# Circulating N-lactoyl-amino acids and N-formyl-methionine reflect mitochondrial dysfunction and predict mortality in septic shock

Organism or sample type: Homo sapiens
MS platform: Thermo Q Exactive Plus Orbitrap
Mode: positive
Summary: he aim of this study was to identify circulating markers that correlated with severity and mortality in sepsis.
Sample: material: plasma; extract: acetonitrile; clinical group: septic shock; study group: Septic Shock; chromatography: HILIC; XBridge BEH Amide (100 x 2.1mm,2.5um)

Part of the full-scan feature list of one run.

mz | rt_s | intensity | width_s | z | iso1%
316.154 | 123 | 4.3e4 | 25 | - | -
486.122 | 123 | 3.7e4 | 21 | - | -
101.060 | 123 | 3.2e4 | 10 | - | -
182.129 | 123 | 3.0e4 | 9 | - | -
143.118 | 124 | 3.6e5 | 14 | 1 | 7
186.126 | 124 | 1.5e5 | 14 | - | -
223.084 | 124 | 1.2e5 | 15 | - | -
97.040 | 124 | 1.1e5 | 44 | - | -
207.110 | 125 | 7.0e5 | 14 | 1 | 10
151.096 | 125 | 1.3e5 | 14 | - | -
167.118 | 125 | 4.0e4 | 15 | - | -
647.511 | 125 | 3.5e4 | 9 | - | -
193.106 | 125 | 3.2e4 | 9 | - | -
125.107 | 126 | 6.7e5 | 15 | 1 | 8
212.118 | 126 | 3.1e5 | 20 | - | -
173.128 | 126 | 3.0e5 | 14 | 1 | 9
163.086 | 126 | 2.6e5 | 14 | - | -
336.126 | 126 | 1.5e5 | 22 | 1 | 18
98.060 | 126 | 1.3e5 | 35 | - | -
658.287 | 126 | 1.0e5 | 30 | 1 | 48
174.112 | 126 | 9.2e4 | 29 | - | -
904.590 | 126 | 5.3e4 | 10 | 1 | 79
120.056 | 126 | 3.4e4 | 16 | - | -
250.093 | 126 | 3.0e4 | 5 | - | -
384.079 | 128 | 3.3e5 | 23 | 1 | 16
226.180 | 128 | 1.9e5 | 23 | 1 | 13
261.065 | 128 | 1.6e5 | 39 | - | -
159.117 | 128 | 1.2e5 | 22 | - | -
223.152 | 128 | 9.8e4 | 21 | - | -
187.132 | 128 | 6.4e4 | 15 | - | -
340.248 | 128 | 5.8e4 | 25 | - | -
230.084 | 128 | 5.3e4 | 14 | - | -
101.035 | 128 | 4.0e4 | 46 | - | -
167.081 | 128 | 3.6e4 | 16 | - | -
266.173 | 128 | 3.3e4 | 14 | - | -
357.278 | 129 | 2.1e5 | 33 | 1 | 28
464.181 | 129 | 3.9e4 | 22 | - | -
466.352 | 129 | 3.3e4 | 20 | - | -
131.118 | 129 | 3.2e4 | 15 | - | -
478.222 | 130 | 9.3e4 | 33 | - | -
239.048 | 130 | 4.6e4 | 20 | - | -
104.071 | 131 | 3.2e5 | 12 | - | -
164.074 | 131 | 1.6e5 | 11 | - | -
333.144 | 131 | 6.7e4 | 27 | - | -
141.066 | 131 | 6.3e4 | 16 | - | -
240.149 | 131 | 5.4e4 | 18 | - | -
227.139 | 131 | 4.9e4 | 15 | - | -
213.122 | 131 | 4.9e4 | 27 | - | -
107.049 | 131 | 4.5e4 | 21 | - | -
245.115 | 131 | 4.2e4 | 12 | - | -
103.075 | 131 | 3.8e4 | 9 | - | -
167.074 | 133 | 3.9e5 | 11 | 1 | 9
544.339 | 133 | 3.3e5 | 33 | - | -
75.055 | 133 | 1.7e5 | 25 | - | -
149.063 | 133 | 8.8e4 | 14 | - | -
123.047 | 133 | 6.2e4 | 11 | - | -
473.366 | 133 | 5.4e4 | 25 | - | -
176.058 | 133 | 5.3e4 | 21 | - | -
142.869 | 133 | 4.5e4 | 16 | - | -
241.157 | 133 | 3.9e4 | 21 | - | -
117.070 | 133 | 3.1e4 | 20 | - | -
222.149 | 134 | 6.6e5 | 21 | - | -
130.159 | 134 | 2.7e5 | 17 | 1 | 10
126.895 | 134 | 1.7e5 | 18 | - | -
206.125 | 134 | 1.7e5 | 22 | - | -
124.897 | 134 | 1.6e5 | 18 | - | -
163.075 | 134 | 1.3e5 | 21 | - | -
194.104 | 134 | 8.6e4 | 9 | - | -
154.063 | 134 | 8.4e4 | 14 | - | -
485.366 | 134 | 6.8e4 | 32 | - | -
419.315 | 134 | 6.0e4 | 21 | - | -
178.069 | 134 | 6.0e4 | 20 | - | -
512.267 | 134 | 5.8e4 | 14 | - | -
99.044 | 134 | 5.6e4 | 10 | - | -
211.108 | 134 | 4.7e4 | 12 | - | -
307.201 | 134 | 4.5e4 | 23 | - | -
496.309 | 134 | 4.5e4 | 16 | - | -
511.358 | 134 | 3.5e4 | 17 | - | -
111.092 | 134 | 3.4e4 | 70 | - | -
189.055 | 134 | 3.4e4 | 6 | - | -
135.047 | 134 | 3.3e4 | 12 | - | -
181.170 | 134 | 3.3e4 | 6 | - | -
348.274 | 134 | 3.3e4 | 9 | - | -
220.060 | 134 | 3.2e4 | 10 | - | -
526.292 | 134 | 3.2e4 | 21 | - | -
345.282 | 134 | 3.0e4 | 10 | - | -
148.076 | 135 | 5.6e4 | 15 | - | -
140.871 | 135 | 4.7e4 | 17 | - | -
570.355 | 135 | 3.3e4 | 9 | - | -
622.227 | 135 | 3.1e4 | 11 | - | -
546.354 | 136 | 1.5e5 | 32 | 1 | 39
173.078 | 136 | 4.9e4 | 10 | - | -
172.152 | 136 | 3.0e4 | 27 | - | -
177.066 | 138 | 5.8e5 | 21 | - | -
130.086 | 138 | 1.8e5 | 25 | - | -
153.071 | 138 | 7.8e4 | 12 | - | -
290.107 | 138 | 5.2e4 | 15 | - | -
240.171 | 138 | 5.2e4 | 6 | - | -
134.117 | 138 | 4.7e4 | 87 | - | -
228.232 | 138 | 4.3e4 | 86 | - | -
136.039 | 139 | 5.6e5 | 12 | 1 | 8
105.033 | 139 | 2.7e5 | 7 | - | -
472.363 | 139 | 1.4e5 | 26 | - | -
170.100 | 139 | 1.0e5 | 21 | - | -
123.092 | 139 | 6.7e4 | 14 | - | -
108.044 | 139 | 5.0e4 | 22 | - | -
224.066 | 139 | 4.3e4 | 12 | - | -
352.129 | 139 | 4.1e4 | 12 | - | -
251.128 | 139 | 3.9e4 | 23 | - | -
295.122 | 139 | 3.1e4 | 10 | - | -
520.339 | 140 | 8.3e5 | 31 | 1 | 29
183.113 | 140 | 5.7e5 | 14 | 1 | 10
468.308 | 140 | 1.8e5 | 28 | 1 | 30
127.087 | 140 | 1.6e5 | 15 | - | -
132.065 | 140 | 1.5e5 | 12 | - | -
176.070 | 140 | 1.4e5 | 16 | - | -
450.051 | 140 | 1.4e5 | 27 | - | -
392.315 | 140 | 1.0e5 | 32 | - | -
502.292 | 140 | 9.1e4 | 26 | - | -
223.105 | 140 | 8.3e4 | 16 | - | -
270.043 | 140 | 5.2e4 | 21 | - | -
269.059 | 140 | 3.9e4 | 11 | - | -
339.134 | 140 | 3.7e4 | 9 | - | -
508.340 | 140 | 3.7e4 | 19 | - | -
175.047 | 141 | 5.0e5 | 11 | 1 | 10
494.324 | 141 | 4.8e5 | 27 | 1 | 26
154.050 | 141 | 3.8e5 | 11 | 1 | 8
194.081 | 141 | 3.6e5 | 17 | 1 | 9
241.093 | 141 | 3.1e5 | 12 | 1 | 10
168.102 | 141 | 2.8e5 | 16 | - | -
261.089 | 141 | 2.7e5 | 20 | 1 | 15
482.324 | 141 | 2.7e5 | 25 | 1 | 24
417.319 | 141 | 2.3e5 | 30 | - | -
448.305 | 141 | 2.3e5 | 38 | 1 | 29
484.363 | 141 | 2.2e5 | 35 | - | -
534.295 | 141 | 2.0e5 | 11 | 1 | 30
360.101 | 141 | 1.3e5 | 30 | - | -
542.322 | 141 | 1.1e5 | 20 | 1 | 34
259.177 | 141 | 9.9e4 | 11 | - | -
267.096 | 141 | 8.3e4 | 12 | - | -
218.150 | 141 | 8.0e4 | 11 | - | -
338.232 | 141 | 7.1e4 | 32 | - | -
317.056 | 141 | 6.5e4 | 60 | - | -
72.533 | 141 | 6.4e4 | 16 | - | -
119.085 | 141 | 6.2e4 | 53 | - | -
453.343 | 141 | 5.0e4 | 16 | - | -
263.075 | 141 | 5.0e4 | 12 | - | -
455.295 | 141 | 4.9e4 | 24 | - | -
438.297 | 141 | 4.2e4 | 36 | - | -
504.306 | 141 | 3.8e4 | 14 | - | -
191.022 | 141 | 3.7e4 | 9 | - | -
124.112 | 141 | 3.5e4 | 16 | - | -
178.035 | 141 | 3.5e4 | 76 | - | -
160.097 | 142 | 4.9e5 | 12 | 1 | 9
151.061 | 142 | 1.5e5 | 11 | - | -
177.112 | 142 | 1.5e5 | 16 | - | -
238.107 | 142 | 1.4e5 | 22 | - | -
124.076 | 142 | 8.3e4 | 15 | - | -
279.170 | 142 | 8.3e4 | 21 | - | -
162.055 | 142 | 8.0e4 | 20 | - | -
103.039 | 142 | 6.7e4 | 17 | - | -
82.065 | 142 | 4.2e4 | 14 | - | -
77.038 | 142 | 3.2e4 | 16 | - | -
323.162 | 144 | 6.1e5 | 19 | 2 | 41
105.033 | 144 | 2.7e5 | 5 | 1 | 10
94.065 | 144 | 1.3e5 | 17 | - | -
147.003 | 144 | 7.3e4 | 11 | - | -
147.076 | 144 | 5.1e4 | 9 | - | -
115.087 | 144 | 4.8e4 | 10 | - | -
106.086 | 144 | 4.4e4 | 9 | - | -
150.091 | 144 | 3.2e4 | 14 | - | -
517.220 | 144 | 3.2e4 | 26 | - | -
306.133 | 145 | 2.0e5 | 9 | 1 | 18
104.992 | 145 | 1.3e5 | 30 | - | -
199.094 | 145 | 1.2e5 | 15 | - | -
274.183 | 145 | 1.0e5 | 24 | - | -
134.081 | 145 | 7.1e4 | 10 | - | -
137.046 | 145 | 7.1e4 | 10 | - | -
516.305 | 145 | 6.6e4 | 10 | - | -
251.077 | 145 | 6.1e4 | 11 | - | -
178.086 | 145 | 5.6e4 | 14 | - | -
157.097 | 145 | 5.1e4 | 11 | - | -
112.050 | 145 | 4.8e4 | 15 | - | -
418.322 | 145 | 4.2e4 | 32 | - | -
591.317 | 145 | 3.8e4 | 31 | - | -
290.170 | 145 | 3.7e4 | 10 | - | -
318.181 | 145 | 3.2e4 | 22 | - | -
273.060 | 145 | 3.2e4 | 10 | - | -
489.318 | 145 | 3.1e4 | 22 | - | -
129.066 | 146 | 1.5e5 | 9 | - | -
168.113 | 146 | 1.3e5 | 12 | - | -
482.360 | 146 | 7.3e4 | 22 | - | -
318.254 | 146 | 4.0e4 | 28 | - | -
148.097 | 146 | 3.9e4 | 11 | - | -
416.315 | 147 | 8.4e5 | 32 | - | -
145.097 | 147 | 3.6e5 | 12 | - | -
228.069 | 147 | 3.2e5 | 24 | 1 | 10
109.032 | 147 | 1.8e5 | 6 | - | -
386.290 | 147 | 1.2e5 | 35 | 1 | 30
328.186 | 147 | 1.1e5 | 19 | - | -
128.071 | 147 | 1.1e5 | 27 | - | -
480.308 | 147 | 9.3e4 | 25 | - | -
155.118 | 147 | 6.9e4 | 11 | - | -
325.190 | 147 | 4.4e4 | 14 | - | -
235.173 | 147 | 4.3e4 | 11 | - | -
120.081 | 147 | 3.9e4 | 48 | - | -
290.301 | 147 | 3.0e4 | 6 | - | -
167.079 | 149 | 8.5e5 | 5 | - | -
454.292 | 149 | 1.6e5 | 30 | - | -
478.292 | 149 | 8.9e4 | 26 | - | -
163.123 | 149 | 4.9e4 | 14 | - | -
384.274 | 149 | 4.3e4 | 40 | - | -
129.102 | 149 | 3.8e4 | 16 | - | -
596.260 | 149 | 3.5e4 | 35 | - | -
328.094 | 150 | 5.1e5 | 9 | 1 | 16
601.251 | 150 | 8.0e4 | 6 | - | -
574.315 | 150 | 6.3e4 | 12 | - | -
322.180 | 150 | 4.0e4 | 42 | - | -
203.150 | 150 | 3.1e4 | 10 | - | -
476.348 | 151 | 5.6e4 | 9 | 1 | 33
182.118 | 151 | 4.2e4 | 11 | - | -
96.044 | 152 | 8.3e5 | 12 | 1 | 6
85.028 | 152 | 5.2e4 | 51 | - | -
155.154 | 152 | 4.0e4 | 19 | - | -
761.434 | 152 | 2.9e4 | 6 | - | -
172.040 | 154 | 8.4e5 | 4 | - | -
183.053 | 154 | 7.0e4 | 10 | - | -
388.305 | 154 | 4.0e4 | 29 | - | -
326.196 | 155 | 3.4e5 | 24 | 1 | 18
645.316 | 155 | 3.1e5 | 26 | 1 | 47
302.232 | 155 | 3.1e5 | 26 | 1 | 23
312.217 | 155 | 2.8e5 | 25 | - | -
452.327 | 155 | 1.4e5 | 41 | - | -
301.167 | 155 | 3.3e4 | 11 | - | -
207.110 | 155 | 3.2e4 | 12 | - | -
86.060 | 156 | 7.4e5 | 21 | 1 | 5
102.066 | 156 | 6.0e5 | 11 | 1 | 4
358.258 | 156 | 5.7e5 | 25 | 1 | 21
488.277 | 156 | 2.8e5 | 38 | 1 | 34
336.216 | 156 | 5.2e4 | 24 | - | -
899.635 | 156 | 4.3e4 | 35 | 1 | 69
922.620 | 156 | 4.3e4 | 25 | 1 | 37
265.116 | 156 | 4.1e4 | 48 | - | -
122.069 | 156 | 4.1e4 | 9 | - | -
464.206 | 156 | 3.0e4 | 35 | - | -
342.173 | 156 | 3.0e4 | 24 | - | -
167.093 | 157 | 3.2e5 | 4 | - | -
140.082 | 157 | 8.5e4 | 12 | - | -
434.317 | 157 | 7.6e4 | 43 | - | -
330.227 | 157 | 5.6e4 | 25 | - | -
881.756 | 157 | 4.5e4 | 40 | 1 | 66
188.014 | 159 | 7.8e4 | 11 | - | -
470.287 | 159 | 6.0e4 | 30 | - | -
132.048 | 159 | 3.8e4 | 12 | - | -
199.082 | 160 | 7.9e5 | 12 | 1 | 7
150.058 | 160 | 4.2e5 | 14 | - | -
221.064 | 160 | 3.4e5 | 11 | 1 | 8
171.088 | 160 | 2.1e5 | 12 | - | -
300.217 | 160 | 1.6e5 | 22 | 1 | 18
98.060 | 160 | 1.6e5 | 15 | - | -
113.071 | 160 | 1.4e5 | 12 | - | -
237.038 | 160 | 1.0e5 | 12 | - | -
85.028 | 160 | 8.7e4 | 24 | - | -
921.617 | 160 | 7.5e4 | 36 | - | -
356.243 | 160 | 6.9e4 | 22 | - | -
510.259 | 160 | 6.6e4 | 35 | - | -
313.219 | 160 | 6.4e4 | 30 | - | -
193.058 | 160 | 5.3e4 | 10 | - | -
140.068 | 160 | 5.1e4 | 17 | - | -
180.088 | 160 | 4.9e4 | 11 | - | -
593.330 | 160 | 3.1e4 | 24 | - | -
167.093 | 161 | 6.3e5 | 11 | 1 | 9
211.119 | 161 | 2.2e5 | 12 | 1 | 12
267.077 | 161 | 8.2e4 | 13 | - | -
90.037 | 161 | 4.9e4 | 14 | - | -
290.230 | 161 | 4.8e4 | 24 | - | -
208.111 | 161 | 4.5e4 | 11 | - | -
943.599 | 161 | 3.8e4 | 31 | - | -
670.378 | 161 | 3.3e4 | 10 | - | -
282.120 | 162 | 4.3e4 | 14 | - | -
128.953 | 164 | 8.3e4 | 30 | - | -
142.061 | 165 | 2.6e5 | 13 | 1 | 6
209.064 | 165 | 6.3e4 | 13 | - | -
344.222 | 165 | 4.0e4 | 14 | - | -
158.081 | 165 | 3.8e4 | 13 | - | -
144.927 | 165 | 3.1e4 | 30 | - | -
146.081 | 167 | 1.3e5 | 11 | - | -
199.108 | 167 | 9.8e4 | 18 | - | -
245.095 | 167 | 4.7e4 | 14 | - | -
235.119 | 169 | 1.4e5 | 14 | - | -
271.165 | 169 | 7.0e4 | 33 | - | -
212.103 | 169 | 5.6e4 | 13 | - | -
154.097 | 169 | 5.0e4 | 13 | - | -
248.168 | 169 | 3.8e4 | 24 | - | -
291.214 | 169 | 3.1e4 | 21 | - | -
167.074 | 170 | 4.2e4 | 13 | - | -
234.085 | 170 | 3.7e4 | 13 | - | -
183.074 | 171 | 3.4e4 | 11 | - | -
198.062 | 172 | 6.5e4 | 11 | - | -
240.003 | 174 | 1.2e5 | 21 | - | -
314.171 | 174 | 1.1e5 | 15 | 1 | 16
425.069 | 174 | 7.1e4 | 20 | 1 | 17
673.343 | 174 | 4.0e4 | 16 | 1 | 41
651.361 | 174 | 3.2e4 | 15 | 1 | 49
105.066 | 174 | 3.2e4 | 10 | - | -
288.210 | 174 | 3.2e4 | 24 | - | -
180.065 | 175 | 7.0e5 | 26 | 1 | 8
132.987 | 175 | 1.7e5 | 20 | - | -
360.274 | 175 | 9.2e4 | 30 | 1 | 24
200.128 | 175 | 6.4e4 | 10 | - | -
403.087 | 175 | 6.3e4 | 19 | - | -
309.007 | 175 | 4.5e4 | 19 | - | -
468.351 | 175 | 4.4e4 | 41 | - | -
695.325 | 175 | 4.0e4 | 18 | 1 | 43
291.091 | 175 | 4.0e4 | 16 | - | -
364.187 | 175 | 3.6e4 | 14 | - | -
166.072 | 179 | 3.0e5 | 11 | - | -
188.054 | 179 | 1.1e5 | 11 | - | -
273.094 | 179 | 8.0e4 | 11 | - | -
219.066 | 179 | 5.9e4 | 13 | - | -
315.134 | 179 | 5.6e4 | 24 | - | -
108.056 | 179 | 5.2e4 | 23 | - | -
135.997 | 179 | 5.0e4 | 19 | - | -
154.061 | 180 | 9.0e5 | 13 | 1 | 6
324.059 | 180 | 6.5e5 | 11 | 1 | 12
286.103 | 180 | 5.6e5 | 11 | 1 | 12
321.059 | 180 | 5.1e5 | 11 | 1 | 13
283.103 | 180 | 3.9e5 | 13 | 1 | 13
306.133 | 180 | 3.2e5 | 13 | 1 | 15
137.071 | 180 | 2.8e5 | 24 | - | -
193.097 | 180 | 2.8e5 | 10 | 1 | 10
494.285 | 180 | 1.8e5 | 35 | 1 | 29
141.139 | 180 | 1.4e5 | 10 | - | -
467.348 | 180 | 1.3e5 | 41 | - | -
479.229 | 180 | 1.1e5 | 21 | 1 | 29
508.374 | 180 | 1.1e5 | 11 | 1 | 29
245.186 | 180 | 9.0e4 | 21 | - | -
359.124 | 180 | 9.0e4 | 38 | 1 | 19
197.084 | 180 | 8.8e4 | 10 | - | -
143.082 | 180 | 8.0e4 | 23 | - | -
120.044 | 180 | 7.8e4 | 17 | - | -
430.295 | 180 | 7.8e4 | 16 | 1 | 35
386.124 | 180 | 4.6e4 | 21 | - | -
98.071 | 180 | 4.6e4 | 42 | - | -
110.071 | 180 | 4.0e4 | 36 | - | -
288.087 | 180 | 4.0e4 | 21 | - | -
757.399 | 180 | 3.8e4 | 10 | 1 | 51
587.181 | 180 | 3.6e4 | 9 | - | -
590.181 | 180 | 3.4e4 | 8 | - | -
176.043 | 180 | 3.3e4 | 10 | - | -
344.156 | 180 | 3.3e4 | 10 | - | -
605.236 | 180 | 3.2e4 | 14 | - | -
187.108 | 180 | 3.2e4 | 14 | - | -
327.008 | 180 | 3.0e4 | 62 | - | -
136.062 | 181 | 3.4e5 | 13 | - | -
341.157 | 181 | 2.7e5 | 11 | 1 | 14
185.092 | 181 | 8.3e4 | 13 | - | -
581.239 | 181 | 6.9e4 | 24 | - | -
173.043 | 181 | 3.7e4 | 11 | - | -
107.967 | 183 | 7.7e4 | 36 | - | -
214.068 | 183 | 6.9e4 | 10 | - | -
145.076 | 183 | 4.8e4 | 16 | - | -
162.102 | 183 | 3.1e4 | 8 | - | -
334.176 | 183 | 3.1e4 | 9 | - | -
122.081 | 184 | 3.0e5 | 41 | - | -
246.108 | 184 | 1.8e5 | 9 | 1 | 12
202.180 | 184 | 3.7e4 | 6 | - | -
430.161 | 184 | 3.1e4 | 39 | - | -
383.259 | 184 | 3.0e4 | 14 | - | -
441.124 | 185 | 1.7e5 | 6 | - | -
608.341 | 185 | 1.4e5 | 6 | 1 | 32
257.149 | 185 | 7.2e4 | 12 | - | -
512.268 | 185 | 4.5e4 | 7 | - | -
444.123 | 185 | 4.1e4 | 5 | - | -
231.084 | 185 | 4.0e4 | 7 | - | -
276.123 | 186 | 5.4e5 | 14 | 1 | 17
224.029 | 186 | 4.8e5 | 21 | 1 | 9
200.054 | 186 | 2.6e5 | 5 | - | -
104.992 | 186 | 1.4e5 | 11 | - | -
160.025 | 186 | 1.2e5 | 5 | - | -
174.102 | 186 | 9.5e4 | 7 | - | -
586.359 | 186 | 8.9e4 | 6 | 1 | 35
305.197 | 186 | 6.7e4 | 5 | - | -
83.277 | 186 | 6.4e4 | 5 | - | -
454.292 | 186 | 4.2e4 | 9 | - | -
124.039 | 186 | 3.9e4 | 6 | - | -
377.099 | 186 | 3.1e4 | 6 | - | -
138.043 | 188 | 6.4e5 | 5 | - | -
181.009 | 188 | 4.2e5 | 6 | - | -
256.300 | 188 | 1.5e5 | 111 | - | -
281.988 | 188 | 9.8e4 | 5 | - | -
196.983 | 188 | 9.4e4 | 5 | - | -
311.040 | 188 | 8.5e4 | 5 | - | -
174.076 | 188 | 6.6e4 | 11 | - | -
126.066 | 188 | 6.2e4 | 11 | - | -
230.140 | 188 | 5.4e4 | 85 | - | -
202.086 | 188 | 4.6e4 | 25 | - | -
105.034 | 189 | 7.2e5 | 25 | 1 | 8
273.084 | 189 | 7.0e5 | 5 | - | -
190.050 | 189 | 4.5e5 | 26 | 1 | 11
